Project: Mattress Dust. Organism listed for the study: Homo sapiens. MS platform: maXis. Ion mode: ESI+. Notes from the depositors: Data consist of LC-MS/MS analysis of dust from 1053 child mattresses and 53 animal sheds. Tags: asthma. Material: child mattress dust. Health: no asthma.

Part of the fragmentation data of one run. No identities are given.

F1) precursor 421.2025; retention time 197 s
strong (>30%): 421.2000

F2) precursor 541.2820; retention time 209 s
strong (>30%): 541.2808
weak (<5%): 339.4735 395.4843 539.2644

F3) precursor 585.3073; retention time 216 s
strong (>30%): 585.3079
weak (<5%): 583.2878

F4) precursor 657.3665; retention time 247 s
strong (>30%): 657.3658
weak (<5%): 657.2643

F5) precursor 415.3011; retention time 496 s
strong (>30%): 415.3012

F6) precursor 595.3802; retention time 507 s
strong (>30%): 595.3807
weak (<5%): 509.2599

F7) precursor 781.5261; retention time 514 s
strong (>30%): 781.5255

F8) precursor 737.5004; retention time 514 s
strong (>30%): 737.5003

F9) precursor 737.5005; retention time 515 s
strong (>30%): 737.5005

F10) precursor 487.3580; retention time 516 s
strong (>30%): 487.3589
weak (<5%): 485.3531

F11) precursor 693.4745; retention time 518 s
strong (>30%): 693.4753
medium (5-30%): 133.0863

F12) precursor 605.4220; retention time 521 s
strong (>30%): 605.4230

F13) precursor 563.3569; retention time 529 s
strong (>30%): 561.3954 563.3545
medium (5-30%): 133.0846 144.0763 177.1111 333.1879 377.2112

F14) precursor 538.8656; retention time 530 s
strong (>30%): 133.0863 144.0778 166.0877 177.1100 333.1869 340.3213 377.2113
medium (5-30%): 221.1350 265.1555 289.1605 375.1948 419.2238 421.2317 525.2798

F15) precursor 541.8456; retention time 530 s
strong (>30%): 541.8455
medium (5-30%): 133.0826 144.0767 166.0915 177.1099 333.1846
weak (<5%): 539.3471

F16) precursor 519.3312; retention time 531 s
strong (>30%): 519.3300
medium (5-30%): 133.0853 144.0770 177.1104 516.8257 517.3676
weak (<5%): 221.1362 289.1605 333.1855 375.1974 377.2181 419.2282 516.3240

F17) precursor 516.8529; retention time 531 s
strong (>30%): 144.0771 177.1127 210.1130 289.1662 333.1850 375.1937
medium (5-30%): 166.0915 188.1047 232.1293 377.2104 419.2252 443.2951 481.2622

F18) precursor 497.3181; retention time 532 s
strong (>30%): 497.3178
medium (5-30%): 177.1099
weak (<5%): 102.0673 133.0842 144.0763 289.1619 333.1881 377.2147 378.2199 427.2054 494.3227 494.8137

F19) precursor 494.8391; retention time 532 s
strong (>30%): 133.0846 144.0759 177.1123 289.1603 333.1872 377.2110 481.2607
medium (5-30%): 146.0914 188.1017 221.1383 265.1626 399.2688 413.2881 419.2235

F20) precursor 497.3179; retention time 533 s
strong (>30%): 497.3178
medium (5-30%): 133.0857 177.1113 333.1881
weak (<5%): 144.0736 166.0882 188.0997 287.1498 289.1596 377.2141 399.2635 494.3008 494.8162 495.3061

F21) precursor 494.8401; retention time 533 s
strong (>30%): 133.0861 144.0757 166.0922 177.1111 221.1396 289.1590 333.1860 377.2116
medium (5-30%): 188.0989 331.1695 378.2104 399.2735 427.2076 481.2560

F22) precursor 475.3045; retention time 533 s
strong (>30%): 475.3047
medium (5-30%): 473.3395
weak (<5%): 133.0851 177.1114 199.0916 221.1385 289.1651 333.1846 375.2000 472.2951 472.7996

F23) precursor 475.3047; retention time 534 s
strong (>30%): 475.3044
medium (5-30%): 133.0840 144.0764 177.1133 473.3442
weak (<5%): 166.0895 221.1339 289.1618 333.1875 377.2155 463.2527 472.2916 472.7983 473.8037

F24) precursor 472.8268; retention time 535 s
strong (>30%): 133.0852 144.0751 177.1103 333.1887 375.1998 377.2126 421.2403 437.2306
medium (5-30%): 166.0910 289.1595 334.1855

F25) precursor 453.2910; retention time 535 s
strong (>30%): 453.2894
medium (5-30%): 133.0865 177.1097 289.1644 333.1879 450.7884
weak (<5%): 377.2098 437.2265

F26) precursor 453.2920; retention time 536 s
strong (>30%): 453.2915
medium (5-30%): 133.0850 177.1109 450.2765 450.7870
weak (<5%): 144.0750 178.1104 333.1793 375.1955 377.2104 419.2188 451.2917

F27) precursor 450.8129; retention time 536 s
strong (>30%): 133.0865 144.0773 177.1115 289.1603 333.1862 377.2108 428.2704 437.2359

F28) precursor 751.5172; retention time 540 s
strong (>30%): 751.5162

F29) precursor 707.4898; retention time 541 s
strong (>30%): 707.4896

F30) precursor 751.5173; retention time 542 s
strong (>30%): 751.5157

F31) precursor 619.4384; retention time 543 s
strong (>30%): 619.4380

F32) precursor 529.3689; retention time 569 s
strong (>30%): 529.3696

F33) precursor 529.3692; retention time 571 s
strong (>30%): 529.3690

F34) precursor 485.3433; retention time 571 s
strong (>30%): 485.3418

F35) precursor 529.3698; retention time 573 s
strong (>30%): 529.3702
weak (<5%): 527.3565

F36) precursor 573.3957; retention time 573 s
strong (>30%): 573.3945
medium (5-30%): 571.3832

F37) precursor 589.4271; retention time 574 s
strong (>30%): 589.4278

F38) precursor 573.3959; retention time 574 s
strong (>30%): 573.3944
medium (5-30%): 571.3785
weak (<5%): 215.1225 570.4694

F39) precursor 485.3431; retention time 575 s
strong (>30%): 485.3419

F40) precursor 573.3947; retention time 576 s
strong (>30%): 573.3954
medium (5-30%): 215.1229 571.3782
weak (<5%): 312.2962 317.1527

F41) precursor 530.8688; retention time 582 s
strong (>30%): 529.3680
medium (5-30%): 133.0849 166.0888 177.1145 333.1929 377.2152 528.3519

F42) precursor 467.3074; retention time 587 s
strong (>30%): 467.3071
medium (5-30%): 133.0891 144.0773 421.2350 464.8004

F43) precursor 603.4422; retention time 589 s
strong (>30%): 603.4431
weak (<5%): 600.4103

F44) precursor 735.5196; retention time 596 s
strong (>30%): 735.5216

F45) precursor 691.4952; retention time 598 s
strong (>30%): 691.4955

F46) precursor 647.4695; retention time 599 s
strong (>30%): 647.4700
weak (<5%): 177.1071

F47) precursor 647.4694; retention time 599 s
strong (>30%): 647.4695

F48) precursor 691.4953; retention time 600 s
strong (>30%): 691.4961

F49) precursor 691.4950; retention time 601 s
strong (>30%): 691.4949

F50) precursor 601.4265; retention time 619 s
strong (>30%): 601.4265
weak (<5%): 599.4168

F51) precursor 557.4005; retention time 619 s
strong (>30%): 557.3998
medium (5-30%): 133.0806

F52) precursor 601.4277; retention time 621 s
strong (>30%): 601.4259
weak (<5%): 599.4161

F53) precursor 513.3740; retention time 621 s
strong (>30%): 513.3743

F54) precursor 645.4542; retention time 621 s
strong (>30%): 645.4525
weak (<5%): 644.4220

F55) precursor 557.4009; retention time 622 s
strong (>30%): 557.4015
weak (<5%): 555.3820

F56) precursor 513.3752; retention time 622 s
strong (>30%): 513.3749

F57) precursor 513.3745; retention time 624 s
strong (>30%): 513.3743

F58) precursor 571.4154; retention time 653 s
strong (>30%): 571.4158
medium (5-30%): 569.3986

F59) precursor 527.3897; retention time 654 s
strong (>30%): 527.3891
medium (5-30%): 525.3721

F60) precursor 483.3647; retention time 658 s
strong (>30%): 483.3638
medium (5-30%): 481.3461

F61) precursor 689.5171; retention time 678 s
strong (>30%): 689.5154
weak (<5%): 687.4940

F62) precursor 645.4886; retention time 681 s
strong (>30%): 645.4881
medium (5-30%): 643.4661
